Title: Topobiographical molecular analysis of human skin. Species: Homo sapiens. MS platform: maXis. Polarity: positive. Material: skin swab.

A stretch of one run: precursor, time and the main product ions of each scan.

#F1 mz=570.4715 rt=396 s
553.4288: 100 / 371.2263: 49
554.4287: 43 / 221.1364: 36
133.0846: 35 / 177.1096: 33
567.3864: 26 / 538.3358: 25
542.0080: 23 / 207.0598: 22
509.4089: 22 / 271.2598: 21
472.2860: 20 / 472.3203: 19
509.9873: 19 / 510.9666: 19
189.0451: 18 / 397.7562: 18
290.7385: 17 / 296.1846: 17
345.1796: 17 / 371.1497: 17

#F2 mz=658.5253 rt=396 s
641.4847: 100 / 642.4865: 60
177.1106: 37 / 133.0852: 27
365.1359: 26 / 265.1663: 16
315.2885: 16 / 135.0780: 14
221.1348: 14 / 309.1943: 14
283.2610: 13 / 124.0766: 12
532.1935: 12 / 643.4910: 12
441.2699: 12 / 278.1015: 11
459.2800: 11 / 656.4914: 11
175.0956: 10 / 644.4912: 10
249.1930: 10 / 272.2835: 10

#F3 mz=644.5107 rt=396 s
627.4672: 100 / 628.4694: 28
641.4839: 22 / 117.0929: 21
301.2777: 20 / 133.0856: 19
459.2801: 17 / 221.1387: 14
169.1948: 14 / 265.1633: 14
365.1418: 13 / 258.2483: 12
642.4932: 12 / 629.4792: 11
177.1125: 11 / 309.1893: 11
257.2493: 10 / 441.2617: 10
353.2202: 9 / 149.0593: 9
271.2661: 9 / 267.1765: 9

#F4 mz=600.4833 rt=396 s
583.4408: 100 / 584.4486: 31
133.0864: 30 / 415.2538: 24
257.2456: 22 / 221.1368: 20
517.3724: 17 / 518.3766: 12
177.1146: 12 / 301.2712: 12
265.1637: 11 / 353.2144: 9
365.1335: 8 / 585.4493: 7
593.9196: 7 / 179.1281: 6
261.1024: 6 / 371.2386: 6
169.1960: 6 / 539.4182: 6
173.1542: 5 / 111.1129: 5

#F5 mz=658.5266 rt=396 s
641.4839: 100 / 642.4893: 33
561.3992: 29 / 177.1134: 18
133.0837: 11 / 265.1607: 11
221.1374: 11 / 335.2271: 10
459.2775: 10 / 310.1908: 9
272.2685: 9 / 428.2822: 8
656.4995: 8 / 271.2623: 8
339.7269: 8 / 469.3484: 8
496.4070: 8 / 230.1378: 7
259.1744: 7 / 455.2666: 7
298.7359: 7 / 403.3390: 7

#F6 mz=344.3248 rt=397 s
163.0765: 100 / 106.0855: 72
283.2609: 36 / 105.0336: 19
326.3049: 14 / 284.2651: 13
164.0806: 8 / 107.0894: 6
165.0800: 5 / 327.3094: 5
160.9196: 5 / 265.2593: 5
342.1977: 4 / 237.1182: 4
249.0361: 4 / 255.1222: 3
265.1525: 3 / 342.2749: 3
142.0851: 3 / 238.0376: 3

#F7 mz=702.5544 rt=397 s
685.5051: 100 / 365.1310: 90
686.5144: 76 / 503.3004: 49
163.0771: 37 / 117.0902: 32
265.1642: 32 / 309.1913: 28
315.2881: 28 / 687.5126: 28
183.2135: 26 / 199.1306: 26
540.8653: 25 / 343.1496: 23
249.1703: 21 / 406.0869: 21
215.0240: 20 / 336.6738: 20
659.8893: 20 / 699.7656: 20
109.1017: 19 / 267.2285: 19

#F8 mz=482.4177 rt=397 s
465.3766: 100 / 283.1744: 53
177.1113: 48 / 221.1386: 36
199.1233: 31 / 133.0868: 30
466.3781: 21 / 284.1801: 18
271.2573: 15 / 265.1652: 14
377.3250: 12 / 467.3870: 11
384.2348: 11 / 149.0143: 10
155.1017: 10 / 107.0904: 10
186.1163: 10 / 290.7386: 10
417.9029: 10 / 451.2876: 10
141.1152: 9 / 183.2199: 9

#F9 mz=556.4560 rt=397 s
539.4153: 100 / 540.4188: 31
133.0857: 19 / 177.1120: 17
371.2249: 15 / 301.2728: 11
257.2470: 11 / 221.1365: 11
213.2233: 9 / 541.4154: 7
265.1627: 6 / 495.3878: 6
353.2179: 6 / 309.1896: 5
372.2325: 5 / 459.2866: 5
117.0915: 4 / 178.1169: 4
549.8842: 3 / 315.2866: 3
169.1924: 3

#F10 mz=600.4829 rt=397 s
583.4399: 100 / 584.4462: 47
597.4604: 40 / 415.2513: 35
518.3776: 32 / 301.2715: 28
517.3701: 26 / 133.0853: 25
257.2458: 24 / 177.1130: 22
365.1402: 20 / 265.1617: 17
502.8260: 17 / 518.4451: 16
221.1378: 16 / 539.3985: 14
239.1430: 13 / 585.4461: 13
371.2429: 12 / 91.0540: 11
222.1490: 11 / 261.1088: 11

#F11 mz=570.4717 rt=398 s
553.4301: 100 / 554.4341: 56
371.2277: 38 / 133.0845: 18
271.2606: 15 / 177.1126: 13
221.1401: 12 / 315.2883: 11
265.1640: 10 / 372.2307: 8
509.4136: 8 / 353.2178: 8
125.1308: 7 / 555.4366: 7
309.1943: 6 / 327.1987: 6
354.2140: 6 / 465.3786: 6
551.4169: 6 / 359.3119: 5
295.2272: 5 / 91.0559: 5

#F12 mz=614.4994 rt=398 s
597.4554: 100 / 598.4565: 44
415.2544: 26 / 221.1401: 18
177.1154: 15 / 327.2026: 12
233.0676: 12 / 133.0876: 12
353.2193: 11 / 337.1034: 10
265.1664: 10 / 539.4040: 9
114.1428: 9 / 251.0810: 9
372.2317: 9 / 176.1046: 8
271.2603: 8 / 599.4618: 8
499.3586: 8 / 313.2552: 7
338.1198: 7 / 362.1573: 7

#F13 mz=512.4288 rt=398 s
495.3884: 100 / 496.3933: 36
133.0856: 26 / 327.2031: 22
257.2472: 21 / 177.1125: 19
301.2711: 12 / 221.1402: 9
497.3982: 9 / 213.2206: 5
283.1744: 5 / 265.1617: 4
239.1503: 4 / 131.0689: 4
169.1958: 4 / 407.3381: 4
309.1873: 4 / 230.1477: 3
451.3654: 3 / 178.1089: 3
222.1434: 3 / 406.2539: 3

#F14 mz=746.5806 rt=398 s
729.5354: 100 / 730.5446: 25
265.1673: 21 / 133.0844: 17
315.2889: 16 / 547.3412: 14
529.3350: 11 / 685.5066: 11
650.4589: 11 / 183.2084: 10
241.1488: 10 / 377.1605: 10
744.3926: 10 / 212.1414: 10
399.2682: 10 / 404.2457: 10
470.2397: 10 / 198.1498: 10
681.0215: 10 / 740.5353: 10
161.1138: 9 / 193.1247: 9

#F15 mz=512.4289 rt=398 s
495.3893: 100 / 496.3943: 33
133.0863: 26 / 327.2024: 24
257.2476: 17 / 301.2724: 14
177.1123: 11 / 497.3958: 9
213.2216: 9 / 221.1393: 7
309.1899: 5 / 265.1624: 4
302.2763: 4 / 283.1755: 4
451.3685: 4 / 243.1532: 3
406.2455: 3

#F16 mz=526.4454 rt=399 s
509.4053: 100 / 327.2022: 43
510.4068: 35 / 177.1120: 15
315.2898: 14 / 511.4089: 12
245.1395: 11 / 133.0852: 10
221.1414: 9 / 328.2061: 7
507.3712: 7 / 271.2598: 6
183.2118: 6 / 272.2735: 5
421.3555: 5 / 265.1644: 4
494.3079: 4 / 283.1781: 4
316.2934: 4 / 222.1363: 4
93.0697: 4 / 512.4014: 4

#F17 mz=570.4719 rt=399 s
553.4314: 100 / 371.2277: 41
554.4323: 37 / 221.1410: 12
283.1808: 10 / 465.3702: 10
555.4370: 10 / 271.2585: 10
133.0855: 8 / 315.2910: 7
327.1883: 7 / 265.1737: 7
509.3958: 7 / 163.1111: 7
257.1904: 7 / 149.0944: 6
266.1673: 5 / 293.9134: 5
145.0126: 5 / 164.9854: 5
327.3021: 5 / 195.1359: 5

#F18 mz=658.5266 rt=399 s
641.4817: 100 / 642.4865: 92
561.3942: 70 / 459.2755: 47
177.1098: 39 / 221.1405: 35
133.0869: 34 / 309.1960: 30
562.3953: 29 / 397.2411: 28
227.2333: 25 / 543.3907: 24
233.0729: 22 / 460.2762: 22
365.1329: 20 / 271.2614: 19
315.2881: 18 / 128.1513: 18
453.3445: 18 / 265.1671: 17
341.2664: 16 / 197.1966: 16

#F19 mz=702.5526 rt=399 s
605.4214: 100 / 606.4248: 46
365.1341: 40 / 685.5101: 36
587.4147: 20 / 503.2982: 19
686.5118: 19 / 607.4213: 15
133.0874: 14 / 177.1149: 14
687.5087: 13 / 309.1853: 13
283.2608: 12 / 477.1416: 11
343.1507: 10 / 163.0757: 9
337.1048: 8 / 271.2649: 8
221.1375: 8 / 315.2841: 8
512.2661: 7 / 429.2329: 7

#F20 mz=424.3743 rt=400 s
407.3369: 100 / 239.1489: 31
133.0858: 23 / 408.3398: 22
257.2469: 9 / 169.1942: 9
177.1112: 7 / 409.3431: 5
240.1510: 4 / 195.1212: 4
301.2716: 4 / 213.2208: 3
221.1391: 3 / 363.3082: 3

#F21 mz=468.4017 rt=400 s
451.3622: 100 / 283.1754: 30
177.1117: 26 / 133.0862: 22
452.3672: 19 / 257.2459: 13
213.2249: 11 / 453.3618: 9
301.2760: 9 / 362.2232: 7
221.1352: 7 / 461.8358: 7
169.1924: 6 / 284.1783: 6
139.0747: 5 / 265.1664: 5
407.3340: 5 / 385.3089: 4
315.2874: 4 / 345.3032: 4
195.1234: 4 / 240.1477: 3

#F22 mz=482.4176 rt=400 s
465.3783: 100 / 466.3799: 34
283.1743: 33 / 177.1122: 19
133.0859: 14 / 227.2363: 6
141.1144: 5 / 265.1604: 5
315.2914: 5 / 450.2840: 5
359.3101: 4 / 195.1232: 4
467.3817: 4 / 221.1366: 4
134.0896: 3 / 239.1460: 3

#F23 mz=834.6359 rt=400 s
817.5858: 100 / 818.5864: 67
133.0856: 45 / 737.5078: 33
177.1087: 31 / 819.6018: 31
315.2930: 27 / 221.1406: 21
441.2663: 20 / 831.4796: 20
119.0047: 19 / 628.9321: 18
277.2235: 17 / 566.2549: 17
279.8382: 16 / 365.1332: 16
372.2228: 16 / 505.2210: 16
158.9984: 16 / 529.3305: 16
541.5867: 16 / 586.5892: 16

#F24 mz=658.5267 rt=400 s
641.4819: 100 / 459.2810: 59
642.4852: 45 / 177.1116: 19
342.2693: 17 / 221.1345: 16
397.2356: 16 / 133.0844: 14
469.3182: 13 / 353.2168: 12
561.4111: 12 / 91.0551: 12
453.3446: 12 / 341.2623: 11
491.4402: 11 / 595.3494: 11
309.1923: 10 / 391.2206: 10
597.4579: 10 / 127.1473: 10
152.1960: 10 / 149.0944: 10

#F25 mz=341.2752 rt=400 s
163.0749: 100 / 105.0335: 71
184.1171: 13 / 339.1115: 12
165.0850: 10 / 167.1350: 10
205.0433: 9 / 248.1740: 9
137.0935: 9 / 145.1012: 9
151.0746: 9 / 126.0376: 9
253.1569: 9 / 296.1640: 9
164.0804: 8 / 203.1374: 8
279.9979: 8 / 264.8773: 8
147.1103: 8 / 151.1113: 8
221.1545: 8 / 299.3003: 6

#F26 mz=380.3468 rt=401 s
363.3113: 100 / 195.1238: 67
364.3120: 38 / 133.0847: 28
257.2473: 28 / 177.1120: 27
107.0697: 15 / 127.1449: 14
151.0930: 11 / 117.0907: 10
365.3138: 10 / 334.0956: 9
365.1372: 8 / 213.2214: 8
247.1381: 8 / 141.0181: 8
160.1109: 8 / 366.3121: 7
378.3438: 7 / 113.1296: 7
196.1160: 7 / 197.1239: 7

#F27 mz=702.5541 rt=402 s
685.5110: 100 / 133.0857: 34
686.5122: 30 / 177.1121: 28
365.1321: 25 / 503.3055: 22
265.1642: 16 / 315.2943: 14
271.2598: 12 / 353.2126: 11
221.1373: 10 / 687.5169: 9
504.3101: 8 / 309.1883: 7
163.0743: 7 / 441.2659: 7
127.1506: 6 / 113.1332: 6
227.2363: 6 / 178.1111: 5
641.4844: 5 / 605.4235: 5

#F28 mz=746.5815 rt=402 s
729.5349: 100 / 730.5363: 43
177.1167: 22 / 649.4596: 17
133.0853: 16 / 265.1615: 16
547.3316: 13 / 650.4607: 13
731.5364: 11 / 227.2303: 10
315.2880: 10 / 397.2404: 9
441.2650: 8 / 641.4738: 8
309.1830: 8 / 105.0692: 7
122.1045: 7 / 221.1395: 7
242.1347: 7 / 685.5054: 7
365.1373: 7 / 485.2931: 7

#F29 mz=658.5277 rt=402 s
641.4829: 100 / 642.4854: 28
459.2785: 22 / 643.4957: 15
221.1380: 14 / 315.2896: 13
133.0863: 12 / 460.2859: 12
271.2623: 9 / 265.1603: 9
355.2800: 8 / 177.1109: 6
415.2547: 4 / 461.2917: 4
309.1943: 4 / 283.1694: 4
222.1378: 3 / 656.4216: 3
163.0777: 3 / 322.9319: 3
356.2825: 3

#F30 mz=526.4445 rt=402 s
509.4050: 100 / 327.2004: 39
510.4066: 36 / 177.1140: 25
133.0854: 21 / 221.1378: 11
315.2891: 9 / 328.2041: 8
265.1639: 8 / 465.3758: 6
359.3099: 4 / 511.4106: 4
183.2119: 4 / 227.2373: 4
309.1888: 4 / 134.0861: 4
329.1959: 4 / 450.2784: 3
232.1327: 3

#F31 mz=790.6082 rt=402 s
773.5653: 100 / 774.5682: 42
693.4731: 32 / 133.0859: 26
177.0928: 24 / 597.4493: 22
177.1146: 21 / 377.1900: 21
775.5678: 19 / 219.1172: 18
375.1167: 16 / 467.3762: 16
265.1584: 13 / 621.3905: 12
245.0672: 12 / 255.0712: 12
413.2375: 12 / 618.0792: 12
759.4834: 12 / 139.1075: 12
221.1332: 12 / 309.1899: 12

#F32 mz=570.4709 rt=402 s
553.4293: 100 / 371.2274: 50
554.4318: 30 / 133.0869: 24
177.1128: 19 / 555.4384: 12
372.2280: 10 / 309.1895: 9
327.1996: 8 / 221.1380: 8
373.2284: 8 / 284.1774: 7
315.2845: 7 / 265.1653: 7
527.9908: 7 / 310.1926: 6
532.3640: 6 / 131.0689: 6
271.2651: 5 / 465.3658: 4
161.0973: 4 / 125.1307: 4

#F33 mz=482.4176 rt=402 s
465.3777: 100 / 283.1745: 78
466.3817: 27 / 177.1136: 19
133.0859: 16 / 284.1773: 12
221.1395: 8 / 265.1619: 6
239.1450: 6 / 467.3781: 5
271.2644: 5 / 155.0981: 5
183.2127: 5 / 285.1883: 5
195.1220: 4 / 377.3218: 4
421.3478: 4 / 243.1503: 3
287.1795: 3 / 113.1360: 3
201.1857: 3 / 211.1695: 3

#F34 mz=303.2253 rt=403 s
145.0860: 100 / 201.1482: 18
146.0883: 14

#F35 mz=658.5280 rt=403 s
641.4843: 100 / 642.4863: 46
459.2797: 22 / 271.2632: 20
177.1119: 20 / 221.1375: 20
133.0852: 19 / 355.2823: 18
315.2903: 18 / 309.1924: 11
643.4931: 11 / 356.2895: 8
460.2864: 7 / 265.1633: 7
316.2977: 7 / 471.3475: 7
163.0783: 5 / 105.0332: 5
553.4292: 5 / 287.1730: 5
504.2832: 5 / 89.0616: 4

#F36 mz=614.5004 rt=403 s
597.4575: 100 / 598.4605: 27
415.2525: 26 / 177.1116: 16
221.1376: 15 / 133.0854: 11
599.4612: 10 / 325.2011: 10
315.2903: 8 / 265.1651: 8
178.1173: 5 / 416.2535: 5
183.2099: 5 / 309.1887: 5
271.2630: 5 / 509.4028: 5
311.2590: 5 / 371.2305: 4
283.1726: 4 / 353.2114: 4
161.1172: 4 / 222.1383: 4

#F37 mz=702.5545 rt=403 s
685.5069: 100 / 686.5131: 45
177.1117: 25 / 183.2102: 20
315.2878: 17 / 503.3065: 13
441.2661: 13 / 309.1933: 12
404.1617: 11 / 365.1329: 11
131.0381: 10 / 133.0860: 10
310.1873: 9 / 360.3075: 8
267.1733: 8 / 316.2984: 8
687.5140: 8 / 403.3146: 7
479.3551: 7 / 597.4566: 7
87.0449: 7 / 397.2364: 7

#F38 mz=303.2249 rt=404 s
145.0857: 100 / 201.1483: 20
146.0883: 11 / 289.2725: 8
89.0250: 8 / 252.1773: 6
173.0735: 6 / 241.1768: 5
135.0276: 5 / 284.0883: 5
102.9504: 4 / 133.0453: 4
191.0829: 4 / 247.0884: 4
123.1173: 4 / 155.0720: 4
202.1527: 4 / 247.1694: 4
284.1654: 4 / 285.0912: 4
301.2912: 4

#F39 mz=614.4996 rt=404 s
597.4570: 100 / 598.4592: 37
415.2535: 27 / 133.0868: 14
177.1126: 11 / 325.1941: 10
271.2629: 10 / 221.1376: 10
599.4622: 9 / 309.1941: 8
315.2888: 8 / 265.1646: 6
553.4200: 5 / 371.2259: 4
416.2538: 4 / 359.3092: 4
183.2099: 4 / 311.2538: 3
283.1750: 3 / 327.1973: 3
219.1223: 3 / 554.4308: 3

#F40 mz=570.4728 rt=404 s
553.4317: 100 / 371.2281: 45
554.4342: 24 / 177.1115: 15
133.0851: 13 / 221.1382: 12
315.2881: 9 / 372.2312: 7
555.4316: 7 / 183.2090: 7
265.1649: 6 / 283.1721: 5
327.1999: 5 / 271.2624: 5
465.3783: 4 / 227.2367: 4
309.1926: 3 / 239.1510: 3
353.2168: 3

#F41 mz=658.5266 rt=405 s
641.4829: 100 / 642.4914: 28
459.2790: 23 / 133.0853: 16
265.1639: 12 / 177.1126: 12
355.2833: 10 / 643.4858: 9
221.1416: 8 / 161.1165: 7
117.0916: 7 / 271.2627: 7
356.2903: 6 / 327.1976: 6
371.2263: 6 / 597.4518: 5
309.1864: 5 / 460.2737: 5
353.2179: 5 / 367.2085: 5
415.2548: 5 / 313.1463: 4

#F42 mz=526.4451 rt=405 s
509.4044: 100 / 327.2009: 56
510.4068: 35 / 133.0856: 15
511.4102: 11 / 177.1121: 8
328.2049: 8 / 315.2883: 7
221.1389: 6 / 271.2611: 4
183.2102: 4 / 227.2359: 4
272.2720: 3

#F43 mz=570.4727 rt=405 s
553.4308: 100 / 371.2273: 48
554.4337: 40 / 133.0861: 24
177.1121: 19 / 315.2895: 9
265.1659: 8 / 372.2301: 8
555.4366: 8 / 221.1393: 8
271.2643: 7 / 327.2025: 4
309.1885: 4 / 183.2108: 4
283.1744: 4 / 227.2348: 3

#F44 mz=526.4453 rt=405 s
509.4052: 100 / 327.2014: 57
510.4076: 31 / 133.0858: 24
177.1126: 12 / 328.2041: 10
511.4111: 8 / 315.2885: 8
271.2633: 6 / 221.1375: 5
283.1772: 5 / 265.1667: 4
183.2106: 4 / 239.1495: 3
309.1896: 3

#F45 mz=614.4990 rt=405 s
597.4570: 100 / 415.2543: 38
598.4597: 35 / 221.1390: 19
177.1122: 18 / 265.1631: 11
133.0867: 10 / 271.2635: 8
416.2582: 7 / 599.4546: 7
315.2887: 6 / 327.1929: 6
337.1044: 5 / 183.2091: 4
239.1438: 4 / 135.1026: 4
309.1921: 4 / 579.4384: 4
310.2012: 4 / 371.2269: 4
272.2671: 3 / 353.2204: 3

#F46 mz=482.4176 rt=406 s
465.3788: 100 / 283.1758: 88
466.3834: 31 / 133.0857: 24
284.1790: 12 / 177.1121: 10
315.2880: 10 / 467.3849: 6
239.1483: 5 / 127.1485: 5
221.1376: 4 / 183.2103: 3
265.1677: 3 / 271.2610: 3

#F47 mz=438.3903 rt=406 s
239.1492: 100 / 421.3497: 81
422.3552: 26 / 133.0860: 24
240.1526: 19 / 177.1122: 16
423.3557: 7 / 195.1221: 6
221.1375: 5 / 241.1510: 5
271.2566: 5 / 333.2932: 4
151.0969: 4 / 183.2113: 4
340.2116: 4

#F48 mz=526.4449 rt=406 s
509.4057: 100 / 327.2013: 50
510.4080: 29 / 133.0863: 18
177.1130: 11 / 328.2037: 11
221.1391: 10 / 315.2901: 8
511.4102: 6 / 283.1771: 4
183.2103: 4 / 309.1897: 4
271.2632: 3 / 239.1476: 3

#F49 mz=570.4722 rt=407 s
553.4308: 100 / 554.4340: 28
371.2285: 23 / 133.0867: 16
177.1120: 14 / 221.1394: 9
372.2287: 7 / 183.2080: 7
271.2632: 6 / 555.4385: 5
315.2897: 5 / 265.1635: 5
509.4090: 4 / 283.1767: 4
373.2310: 4 / 327.2018: 4
178.1142: 3 / 465.3792: 3
227.2357: 3 / 239.1459: 3

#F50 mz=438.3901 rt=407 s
421.3521: 100 / 239.1496: 100
133.0856: 25 / 422.3543: 19
177.1136: 15 / 240.1507: 11
423.3570: 8 / 221.1408: 7
151.0976: 5 / 315.2899: 5
271.2616: 4 / 195.1219: 4
316.2902: 3

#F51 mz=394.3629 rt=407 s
195.1232: 100 / 377.3254: 55
133.0860: 17 / 177.1116: 15
378.3275: 15 / 196.1251: 12
151.0975: 6 / 183.2104: 5

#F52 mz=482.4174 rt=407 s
465.3789: 100 / 283.1754: 66
466.3816: 33 / 133.0856: 13
177.1122: 10 / 284.1784: 9
467.3840: 6 / 271.2632: 5
315.2888: 4 / 221.1374: 3

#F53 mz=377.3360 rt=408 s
195.1228: 100 / 133.0857: 29
177.1116: 15 / 107.0684: 8
178.1105: 8 / 183.2107: 7
127.1137: 5 / 151.0989: 5
230.1501: 5 / 351.8349: 5
366.7125: 5 / 200.0465: 5
195.0417: 5 / 238.1360: 5
103.0473: 4 / 157.0972: 4
158.9961: 4 / 176.0943: 4
233.2188: 4 / 251.1682: 4
356.3882: 4 / 110.9747: 4

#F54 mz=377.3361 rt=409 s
195.1231: 100 / 133.0858: 22
177.1110: 18 / 196.1254: 15
151.0959: 14 / 113.1363: 9
242.1720: 7 / 171.1378: 6
361.2598: 6 / 95.0799: 5
207.0325: 5 / 299.0797: 5
333.2913: 5 / 105.0347: 5
152.0980: 5 / 250.0853: 5
257.1651: 5 / 297.1573: 5
329.1826: 5 / 125.1311: 5
312.8684: 5 / 329.2151: 5

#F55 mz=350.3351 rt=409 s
151.0962: 100 / 333.2997: 25
334.3016: 11 / 133.0857: 10
152.0973: 8 / 183.2120: 5
227.2346: 4 / 211.1610: 4
134.0885: 3

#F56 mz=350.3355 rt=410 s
151.0964: 100 / 333.2993: 38
133.0866: 16 / 127.1472: 14
152.0980: 11 / 334.3055: 10
183.2064: 6 / 107.0691: 6
344.0428: 5 / 217.1487: 5
227.2424: 4 / 137.1331: 4
141.1694: 4 / 331.1695: 4
348.1521: 4 / 105.0306: 4
113.1297: 4 / 263.7750: 4

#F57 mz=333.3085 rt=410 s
149.0594: 100 / 150.0623: 28
105.0337: 27 / 151.0958: 26
133.0837: 8 / 288.7037: 8
298.2309: 8 / 121.1048: 7
191.1048: 7 / 183.2145: 7
299.2606: 6 / 106.0375: 6
111.8918: 6 / 219.9705: 6
244.8681: 6 / 326.1953: 6

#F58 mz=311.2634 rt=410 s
237.0478: 100 / 102.9645: 90
241.1736: 87 / 160.9701: 83
286.1899: 77 / 291.1489: 77
308.8965: 77 / 181.1562: 70
291.2608: 70 / 208.2042: 67
286.0655: 67 / 165.1285: 63
197.1575: 63 / 249.0393: 63

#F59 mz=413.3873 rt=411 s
395.3660: 100 / 396.3791: 42
159.1160: 30 / 105.0698: 18
107.0864: 15 / 333.3019: 14
157.0990: 12 / 247.2426: 12
379.3365: 12 / 397.3698: 12
201.1616: 11 / 135.1143: 10
173.1334: 10 / 161.1308: 10
213.1579: 10 / 241.1924: 9
255.2068: 9 / 393.3516: 9
160.1464: 9 / 411.3581: 9
205.1973: 8 / 119.0851: 8

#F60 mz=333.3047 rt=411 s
149.0598: 100 / 151.0967: 24
105.0330: 15 / 107.0473: 8
127.1473: 7 / 135.0781: 7
175.0037: 7 / 150.0661: 7
285.0410: 7 / 106.0355: 6
225.2214: 6 / 299.2652: 6
